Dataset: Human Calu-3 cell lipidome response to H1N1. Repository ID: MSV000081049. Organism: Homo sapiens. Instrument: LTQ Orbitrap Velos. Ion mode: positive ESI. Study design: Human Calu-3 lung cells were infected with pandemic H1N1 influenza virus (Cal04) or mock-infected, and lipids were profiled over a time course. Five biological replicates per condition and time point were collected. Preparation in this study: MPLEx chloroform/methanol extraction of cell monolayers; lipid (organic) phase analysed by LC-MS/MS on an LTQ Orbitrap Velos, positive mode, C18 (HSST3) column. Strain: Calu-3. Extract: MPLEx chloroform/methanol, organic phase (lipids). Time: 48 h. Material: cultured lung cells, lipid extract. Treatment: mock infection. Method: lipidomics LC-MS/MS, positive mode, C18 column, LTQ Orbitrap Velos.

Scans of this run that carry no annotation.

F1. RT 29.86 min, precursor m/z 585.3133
201.1582[5], 301.0673[6], 318.2210[6], 328.2131[7], 341.3416[5], 371.2399[9], 383.3933[5], 397.3663[6], 421.5137[5], 422.4420[5],
439.4818[6], 441.1718[6], 461.3490[100], 462.3107[7], 467.2151[7], 482.2395[5], 483.1923[6], 511.4843[5], 524.8950[7], 526.6378[9],
541.3159[10], 543.1852[5], 548.9224[9], 564.8355[5], 566.6160[22], 567.4836[55], 568.3595[7], 575.7918[6]

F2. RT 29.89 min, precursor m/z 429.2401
98.9842[100], 146.9120[8], 149.0444[3], 159.0798[2], 208.9527[51], 318.9224[9], 327.2259[3], 341.0177[7], 343.2190[4], 359.0275[8],
370.9638[5], 371.9579[4], 411.1577[5]

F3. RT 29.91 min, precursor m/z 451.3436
119.1498[17], 121.0213[6], 199.0765[9], 245.0579[100], 263.0506[6], 279.0770[6], 293.3336[6], 329.3278[7], 333.1909[37], 334.1556[8],
347.1589[11], 365.4294[21], 371.2817[8], 379.1811[5], 391.3221[13], 393.2974[10], 395.1545[87], 396.0795[6], 401.3775[5], 408.1396[5],
408.9617[22], 421.0071[12], 423.4458[11], 424.2623[9], 433.3662[92], 434.3283[20], 435.1733[5], 441.4787[26]

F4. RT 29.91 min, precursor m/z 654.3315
157.0399[3], 159.1442[3], 184.0726[7], 184.9618[4], 186.9617[20], 214.9907[4], 244.8959[3], 264.2694[4], 285.0940[4], 317.3822[3],
369.2679[4], 370.1870[8], 371.1806[100], 448.4914[3]

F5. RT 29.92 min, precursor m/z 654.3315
227.0513[34], 243.0200[43], 256.9603[55], 291.2639[17], 299.0551[37], 321.1114[30], 327.1786[38], 370.1204[70], 371.2415[39], 397.2575[37],
398.3502[83], 439.1282[32], 449.0387[36], 451.3342[25], 474.5163[100], 530.6500[40], 535.2760[25], 565.3755[25], 581.5287[19], 590.6885[18],
593.4537[26], 596.3914[28], 598.2354[42], 620.7129[27], 636.1798[77], 637.3696[84], 638.4006[50], 645.2523[47]

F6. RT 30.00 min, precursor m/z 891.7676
490.2870[7], 491.1941[42], 607.2725[11], 608.2385[13], 631.7600[9], 688.5953[6], 691.5439[7], 705.8611[6], 708.5721[9], 713.2451[7],
750.7277[11], 752.6327[9], 793.7490[20], 803.9476[10], 804.5801[9], 805.3741[8], 829.7284[6], 831.5300[11], 832.7103[25], 833.4412[10],
835.6262[7], 840.7456[8], 847.5793[8], 848.4587[6], 849.3763[11], 855.7279[13], 873.5176[100], 874.5457[43]

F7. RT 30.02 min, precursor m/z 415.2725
171.0052[4], 172.0084[3], 189.0156[7], 190.0190[5], 191.0202[1], 301.1410[19], 302.1444[45], 303.1469[17], 415.2723[100]

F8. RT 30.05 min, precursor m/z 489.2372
263.3028[1], 317.1037[3], 369.4147[2], 377.1767[3], 401.0564[1], 429.0968[1], 433.3551[2], 445.2812[2], 458.2397[2], 459.3284[1],
469.1279[2], 470.4007[4], 471.3420[4], 480.0424[1], 485.2740[2], 486.3052[7], 487.2083[38], 489.2314[100]

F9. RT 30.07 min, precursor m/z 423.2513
269.1886[2], 283.0066[5], 285.2936[2], 313.1991[4], 322.9785[5], 335.1327[6], 363.2292[3], 368.1438[2], 376.9695[2], 379.1345[7],
403.0237[5], 405.1284[100], 406.3046[17], 411.9974[3], 421.1710[4]

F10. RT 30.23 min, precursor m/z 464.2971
122.9801[10], 123.9756[3], 137.0009[3], 138.9990[38], 140.9909[13], 150.9860[2], 162.0089[5], 164.0068[91], 165.0020[25], 171.1374[2],
178.0274[5], 179.0370[3], 180.0255[100], 181.0333[55], 181.9935[3]

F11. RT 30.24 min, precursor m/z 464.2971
123.0063[2], 136.9958[2], 138.9135[18], 163.0063[3], 163.9483[35], 171.1184[3], 177.9955[9], 179.0331[7], 179.9524[100], 180.9552[11],
404.2672[7], 405.2424[7], 406.2574[5], 419.4662[9], 422.3218[4], 428.4531[2], 446.3022[18], 447.3494[7]

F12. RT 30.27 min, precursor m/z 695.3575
169.0864[14], 184.0659[23], 329.2979[18], 401.3554[16], 403.3922[18], 410.9423[50], 438.1757[19], 468.4389[19], 479.4449[27], 483.5384[15],
493.2870[23], 506.4730[23], 525.3015[18], 538.4489[14], 597.4711[20], 634.4390[17], 635.4119[22], 636.8470[16], 639.4074[19], 648.4973[16],
651.2603[18], 651.8604[19], 663.5252[26], 677.0136[100], 677.6226[50], 685.5582[15], 687.7238[23], 691.7628[16]

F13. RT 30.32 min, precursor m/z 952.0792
287.0688[6], 329.2993[12], 485.1972[5], 499.1424[7], 549.5743[15], 613.2388[72], 615.2385[6], 668.2250[6], 669.5060[78], 796.7089[5],
806.3586[9], 816.8568[9], 850.8031[6], 853.3026[5], 864.5026[6], 865.5494[6], 867.3567[10], 890.0068[9], 892.3562[11], 893.9906[14],
907.5115[7], 908.5594[7], 915.7397[7], 922.5311[6], 929.7435[5], 932.5450[6], 933.7837[45], 934.9987[100]

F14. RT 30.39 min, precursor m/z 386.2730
131.0822[3], 135.1140[3], 164.2069[3], 199.1117[3], 202.1668[3], 205.2484[2], 228.1141[4], 231.1224[2], 232.2248[4], 238.1901[4],
258.1260[3], 260.0630[5], 271.3145[4], 274.1995[4], 288.3434[3], 297.3632[2], 313.3820[3], 314.2656[4], 327.1328[6], 328.7146[2],
342.2671[3], 345.2024[7], 352.0150[2], 358.3559[4], 368.3543[100]

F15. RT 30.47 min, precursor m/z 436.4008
97.0352[3], 98.9841[100], 106.8881[3], 124.9997[7], 155.1726[3], 184.0725[11], 210.9499[25], 212.9461[16], 278.2830[3], 324.9126[5],
410.3902[3]

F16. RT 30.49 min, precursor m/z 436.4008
124.9605[2], 159.1190[2], 184.0672[4], 210.9912[4], 219.1214[2], 267.1048[3], 280.8655[2], 309.0910[4], 321.0447[4], 322.0445[4],
322.8645[48], 323.9100[25], 324.8443[59], 325.7862[14], 326.9719[4], 341.9624[2], 363.1728[2], 376.2441[4], 377.1140[4], 377.9121[4],
391.2788[100], 393.9459[2], 395.0593[3], 405.9594[5], 418.3779[26], 419.3728[34], 428.2924[4]

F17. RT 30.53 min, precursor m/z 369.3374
135.1540[10], 175.1594[4], 177.1523[5], 189.1007[9], 201.1205[5], 203.2171[12], 219.2044[6], 229.1293[6], 233.2679[13], 243.2309[13],
249.2310[7], 257.2037[15], 259.2808[7], 267.2509[53], 271.1821[5], 281.1127[15], 283.2258[9], 285.2130[37], 287.1886[8], 295.2146[6],
309.2184[7], 313.1092[26], 327.1456[100], 328.0217[7], 333.3898[5], 337.1637[9], 339.2872[22], 351.3027[35]

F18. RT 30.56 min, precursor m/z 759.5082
177.1438[4], 184.0060[15], 203.1723[5], 219.1007[100], 281.0314[3], 282.0832[3], 429.2070[2], 430.2015[4], 475.2496[5], 503.1857[4],
504.1700[6], 518.2275[3], 574.4051[3], 605.5795[7], 685.5474[5], 686.4834[12], 699.2577[3], 740.8379[2], 742.2823[60]

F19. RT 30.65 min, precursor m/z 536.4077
180.9766[3], 184.0846[1], 240.0333[4], 281.0417[8], 476.0794[3], 477.1158[2], 478.3480[1], 503.1152[14], 519.0302[45], 536.4039[100]

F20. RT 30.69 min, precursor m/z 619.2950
361.0904[14], 417.2422[15], 473.3878[7], 507.2448[16], 533.4952[2], 563.2571[75], 589.3745[100], 601.3482[4]

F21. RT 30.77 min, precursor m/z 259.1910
111.0371[7], 129.1458[13], 133.0703[4], 134.0391[2], 147.0736[100], 151.1829[6], 156.9061[3], 175.0976[5], 200.8507[7], 215.1900[4],
217.9921[2], 231.0339[3], 240.0526[4], 241.1921[55]

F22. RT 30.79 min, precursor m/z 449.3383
167.0165[6], 243.0462[10], 267.1927[6], 291.1792[9], 295.2484[11], 323.2580[5], 337.3164[7], 345.1284[5], 346.6806[8], 349.1779[5],
364.1917[7], 364.9677[8], 367.3546[5], 371.1249[9], 373.3385[9], 375.2903[8], 389.2609[64], 391.1012[9], 393.0327[30], 396.3404[7],
400.8919[5], 405.1726[12], 413.1305[5], 414.3147[6], 421.3444[6], 431.2245[100], 432.0954[16], 432.9424[10]

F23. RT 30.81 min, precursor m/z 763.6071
124.9377[6], 152.0064[10], 163.1116[4], 174.1624[4], 184.0728[100], 185.0765[24], 186.0775[9], 215.9124[4], 219.1737[16], 311.0049[4],
325.1581[10], 328.1260[9], 345.1821[4], 360.8445[3], 370.1729[9], 420.8594[4], 427.1870[5], 435.1895[6], 453.2026[7], 479.2127[5],
538.3331[5], 626.9215[3], 641.4413[4], 665.4537[21], 682.1750[3], 698.3681[3], 732.3959[4], 735.3254[3]

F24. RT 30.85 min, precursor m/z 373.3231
111.0662[2], 113.0287[2], 129.0314[21], 130.0726[11], 130.9708[5], 147.1178[20], 148.0531[14], 149.0764[12], 187.1207[7], 227.1836[4],
241.1970[10], 242.2435[26], 243.1459[25], 259.2721[24], 260.1957[58], 261.1940[100], 311.2785[4], 313.2921[3], 314.9716[3], 317.3825[2],
345.2397[4], 355.2990[14], 356.2204[4], 357.0985[14]

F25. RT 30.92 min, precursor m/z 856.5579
184.0013[90], 572.2599[29], 620.4838[19], 628.5074[9], 638.4396[51], 733.9325[16], 753.0411[12], 756.5389[19], 768.6504[10], 769.5551[27],
771.3938[100], 776.6615[9], 782.6976[10], 795.2167[13], 796.7272[10], 798.6664[25], 799.7444[18], 800.6467[25], 809.9822[13], 813.7469[11],
818.8186[8], 820.5221[10], 824.6499[12], 834.4164[9], 835.9159[8], 838.6787[37], 839.5360[10], 847.4066[13]

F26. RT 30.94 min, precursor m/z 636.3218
328.1335[23], 385.1170[24], 407.2044[31], 409.4554[25], 449.2972[42], 461.4789[22], 468.2671[25], 496.5486[50], 504.8099[21], 510.2313[17],
543.8672[17], 548.3902[33], 549.1089[23], 552.7881[25], 561.4661[22], 564.9714[100], 575.4479[36], 576.2599[19], 577.0855[25], 580.1970[25],
581.4025[70], 600.3154[29], 607.7542[40], 609.0983[32], 617.7496[42], 619.8391[21], 626.0940[35], 626.8937[45]

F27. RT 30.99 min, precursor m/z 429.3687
98.9841[100], 208.9527[57], 318.9213[9], 341.0180[6], 359.0280[11], 361.9641[3], 370.9625[8], 371.9575[5]

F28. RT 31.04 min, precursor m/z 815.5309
183.9720[37], 219.1885[17], 311.2665[13], 431.2037[63], 455.2240[12], 457.3618[13], 481.3907[9], 505.2705[100], 630.4460[17], 632.5554[10],
655.6229[8], 674.4249[9], 677.1926[8], 695.4192[9], 702.2965[10], 717.6364[18], 730.6215[16], 741.5668[14], 752.1010[8], 753.8807[8],
755.4136[9], 756.0630[9], 756.7484[9], 759.3918[12], 779.3914[19], 797.4402[68], 798.5393[33], 811.3053[8]

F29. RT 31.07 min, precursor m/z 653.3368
245.0702[3], 353.2633[5], 369.2649[2], 383.2118[4], 391.0734[15], 401.1801[4], 417.2249[3], 447.1798[100], 597.3735[5], 621.4598[4]

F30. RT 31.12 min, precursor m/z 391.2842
71.0883[7], 113.0641[26], 148.9464[81], 166.9552[16], 233.0439[2], 260.9959[31], 279.0754[100], 373.3220[2]

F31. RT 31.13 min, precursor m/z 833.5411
219.1579[3], 486.2892[4], 592.2505[100], 647.6851[18], 648.3363[95], 703.7256[9], 704.3618[43], 705.2493[3], 746.5316[6], 815.5807[3]

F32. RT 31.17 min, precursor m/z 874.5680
465.7460[17], 492.4873[15], 547.3009[10], 590.2965[21], 592.1690[10], 640.3967[12], 667.5902[9], 672.3665[13], 688.9718[13], 689.7156[97],
707.3298[10], 711.4167[11], 782.6704[11], 785.9967[18], 787.5153[100], 790.1831[15], 811.4756[12], 812.4454[12], 814.5416[38], 815.6112[11],
828.6564[18], 832.8214[20], 835.6387[10], 838.7361[20], 842.5031[26], 856.0532[17], 856.7854[75], 857.8065[12]

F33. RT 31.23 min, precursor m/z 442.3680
174.1868[4], 195.0200[5], 205.1012[5], 214.1731[4], 219.2664[11], 249.2461[4], 257.3231[7], 288.1253[5], 309.0525[5], 313.1311[45],
315.1975[7], 323.0893[6], 339.2438[4], 344.1932[7], 345.1990[4], 353.6866[5], 358.0852[4], 369.2504[100], 382.1636[19], 382.8833[12],
387.2043[4], 401.2379[26], 406.7967[14], 417.3750[4], 424.2862[63], 425.2580[57], 433.1884[8], 434.3960[7]

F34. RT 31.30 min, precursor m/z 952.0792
274.8989[10], 286.9941[21], 339.3315[9], 486.4985[10], 494.3429[9], 549.4620[41], 613.3216[50], 615.3888[7], 656.8949[7], 691.6385[32],
692.5073[12], 769.7731[7], 774.4886[7], 849.7665[12], 850.5712[7], 866.6028[19], 871.4974[7], 875.4833[9], 877.6134[12], 878.9772[9],
890.1244[9], 891.5681[13], 892.5958[8], 901.7617[9], 907.5229[18], 933.5576[70], 934.6978[100], 935.5560[13]

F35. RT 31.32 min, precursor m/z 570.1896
271.1853[2], 311.1796[4], 353.2831[2], 371.2306[36], 372.1436[11], 373.0731[21], 381.2814[2], 395.2836[4], 427.4268[3], 447.2622[3],
481.2938[2], 486.3200[16], 507.0310[4], 509.4067[59], 510.1804[18], 511.6913[4], 512.3467[3], 520.2430[4], 521.1051[100], 525.8914[3],
527.4241[13], 528.5355[2], 535.3583[4], 542.7994[3], 551.4031[14], 552.3848[35], 553.4067[49], 561.9071[23]

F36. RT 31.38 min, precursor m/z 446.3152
228.0923[100], 229.1680[4], 241.1324[19], 386.1818[2], 406.4138[4], 428.1855[8], 429.2378[5], 431.2861[57], 432.2916[5], 437.2483[3]

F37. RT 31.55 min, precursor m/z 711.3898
291.0980[13], 304.3410[8], 412.1011[10], 412.7892[11], 495.3225[8], 505.3669[12], 526.7053[9], 570.3859[10], 573.1074[14], 586.6617[12],
587.5653[9], 591.6848[17], 613.7643[15], 622.2185[9], 625.8003[16], 630.6307[11], 649.4490[11], 651.4294[13], 652.5979[31], 653.4854[31],
666.7217[10], 667.3757[8], 675.2660[20], 677.4684[17], 679.6857[19], 689.0591[16], 693.3940[100], 694.6831[24]

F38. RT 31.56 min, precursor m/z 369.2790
85.0713[21], 135.0429[26], 147.1524[31], 149.0825[17], 161.1425[34], 179.1524[11], 189.1352[25], 201.1978[13], 203.2360[26], 215.1696[16],
219.2313[15], 229.0815[18], 233.2470[28], 243.1911[55], 245.1913[15], 247.2547[18], 257.2200[27], 259.3260[27], 267.3008[11], 273.1879[20],
281.1283[18], 287.1819[48], 299.2779[11], 309.1733[19], 313.2004[46], 324.3691[21], 327.0775[100], 351.1574[74]

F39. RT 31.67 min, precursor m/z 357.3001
115.0294[7], 128.9921[4], 139.1591[5], 153.0159[5], 181.1280[12], 209.0001[3], 213.0954[4], 225.2383[7], 241.2392[5], 243.0790[9],
245.2843[22], 266.9768[3], 268.9706[30], 269.9547[4], 272.0251[5], 275.1675[5], 279.0609[10], 285.1201[6], 296.8805[43], 301.2503[4],
311.2608[9], 313.1861[18], 314.1005[6], 315.1124[16], 315.9326[5], 329.1614[22], 339.0358[100], 339.9775[51]

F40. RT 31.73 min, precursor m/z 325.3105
83.0718[9], 91.0736[4], 95.0796[4], 111.0846[6], 123.1426[15], 137.1338[5], 167.1577[5], 181.0711[3], 184.9602[6], 211.1200[12],
225.0164[5], 233.1770[16], 235.1976[39], 239.1580[10], 240.2814[4], 251.2385[8], 252.2306[5], 253.2341[27], 255.2031[5], 257.1799[100],
265.0805[30], 267.1568[4], 279.0806[7], 282.2160[4], 283.0756[5], 289.2496[21], 307.2682[93], 308.2344[13]

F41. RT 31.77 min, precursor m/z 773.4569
184.0027[100], 185.0376[16], 295.0836[7], 389.1542[10], 416.0828[12], 489.3370[6], 493.2489[7], 517.2842[6], 532.2811[9], 590.4574[8],
597.4312[7], 619.0461[7], 632.5582[13], 647.3920[7], 693.3778[7], 713.7260[8], 714.6227[44], 717.6724[6], 725.4390[13], 728.1403[8],
739.5433[12], 741.7311[18], 745.5768[6], 746.3893[8], 755.4320[63], 756.5933[30], 757.3099[9], 764.4741[10]

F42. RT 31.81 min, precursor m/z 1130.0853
547.0999[59], 575.0498[100], 709.5962[12], 767.3916[9], 774.7316[8], 798.5813[10], 817.7722[13], 874.2977[8], 894.3805[13], 955.7825[10],
1012.5468[9], 1019.0258[12], 1022.2294[21], 1043.3971[8], 1051.3207[9], 1080.1265[13], 1085.8419[10], 1086.9285[11], 1089.2690[9], 1093.7837[19],
1100.4584[10], 1106.3787[13], 1111.4148[14], 1113.8389[8], 1115.3190[9], 1116.0669[8], 1120.3894[32], 1126.4615[19]

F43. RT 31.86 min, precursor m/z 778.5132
184.0096[48], 266.2761[6], 353.3666[6], 354.3401[7], 392.3701[8], 482.5205[7], 496.2965[19], 516.4932[6], 530.6420[6], 559.5009[8],
560.3666[13], 593.7428[11], 595.6033[12], 617.5390[6], 619.7219[6], 637.7251[27], 673.5599[6], 680.4287[11], 718.5646[9], 719.5057[43],
729.3105[7], 732.1176[11], 735.6180[8], 743.6924[11], 750.7788[7], 760.6812[100], 761.6001[19], 775.8256[6]

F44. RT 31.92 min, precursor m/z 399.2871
185.1739[3], 199.0773[18], 205.1329[3], 219.1418[3], 225.1814[3], 247.2112[4], 251.2455[4], 254.9021[5], 257.2331[2], 267.0900[4],
273.1918[3], 283.1970[2], 285.1366[3], 287.1244[5], 299.1800[100], 305.2123[2], 309.2009[3], 311.2973[2], 337.1296[3], 338.3065[2],
339.2952[2], 341.2582[8], 343.0016[2], 353.1615[3], 358.7991[3], 363.3370[5], 381.1574[41], 381.8699[2]

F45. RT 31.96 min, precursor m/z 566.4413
96.8732[3], 104.1069[100], 105.1104[32], 124.9992[7], 184.0730[23], 185.0765[8], 196.8116[3], 216.0473[3], 231.7418[3], 240.1630[3],
311.2958[4], 368.2917[4], 373.7229[3], 390.7862[4], 424.0223[4]

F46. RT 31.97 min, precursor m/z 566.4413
271.2401[3], 311.2661[4], 335.1767[3], 369.3602[100], 372.1982[3], 374.8004[3], 394.2236[4], 412.2572[3], 454.4713[3], 490.0000[3],
492.3966[3], 504.3978[6], 506.2579[10], 507.0789[3], 508.5154[8], 513.5864[4], 521.1431[3], 522.2742[4], 524.8784[3], 530.3671[3],
531.4545[7], 535.1600[3], 538.6575[2], 547.6727[10], 548.3968[34], 549.2819[31], 550.0493[3], 557.7426[2]

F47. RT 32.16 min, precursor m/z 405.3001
113.1249[33], 127.1265[27], 141.1260[44], 149.0621[31], 205.0896[2], 233.1864[10], 247.1059[100], 260.1317[4], 261.2007[65], 265.1330[23],
275.0968[69], 279.2623[16], 289.1137[82], 289.9694[3], 293.2467[11], 303.2323[4], 307.1420[16], 327.2212[3], 343.9731[4], 345.1564[12],
347.2259[6], 361.0690[8], 363.3082[3], 369.4460[6], 373.2744[5], 387.2924[49], 388.2092[3], 397.0199[3]

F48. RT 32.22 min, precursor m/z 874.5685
183.9962[6], 336.1312[4], 385.2830[3], 476.2700[5], 565.3063[3], 586.4974[6], 590.1901[4], 591.5711[3], 614.5939[5], 689.7090[70],
698.6394[5], 701.1903[5], 754.5852[5], 772.0889[5], 776.7700[4], 787.5699[14], 788.3837[3], 789.5487[11], 814.5834[9], 815.6522[12],
816.5220[4], 824.4867[3], 838.5409[9], 856.5112[42], 857.4937[14], 865.2373[100], 866.0248[27], 872.7081[3]

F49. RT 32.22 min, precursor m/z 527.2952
91.0211[9], 105.0367[26], 109.0316[16], 123.0473[59], 131.0523[8], 133.0315[7], 143.0523[36], 145.0679[27], 157.1044[9], 159.0206[10],
161.0628[94], 175.0785[29], 175.1147[47], 177.0127[9], 207.0236[7], 215.0829[6], 259.0913[49], 289.1017[100], 321.1279[30], 335.1225[9],
339.1538[24], 353.1338[7], 357.1638[9], 391.1841[6], 395.2167[85], 439.2047[6], 465.2597[6], 527.2943[11]

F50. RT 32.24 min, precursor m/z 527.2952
142.9593[3], 175.1088[3], 257.1092[2], 259.0613[6], 289.0282[100], 321.0793[100], 357.1223[13], 377.2134[2], 395.2006[45], 413.1689[18],
439.1841[10], 495.2084[26], 509.1954[6], 510.3741[3], 518.6677[2]

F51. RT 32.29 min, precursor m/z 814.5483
184.1219[59], 210.1693[14], 367.9655[11], 446.0810[12], 485.4114[13], 486.3567[24], 514.4325[15], 540.5208[12], 546.8502[17], 560.7799[12],
591.3746[14], 596.3604[10], 607.6971[25], 629.6608[42], 691.5858[16], 715.5070[16], 716.5121[34], 727.7476[34], 734.6194[14], 743.9198[25],
754.3654[17], 755.6429[40], 756.7460[10], 770.5388[24], 778.9208[17], 796.4541[100], 797.4949[31], 808.5609[14]
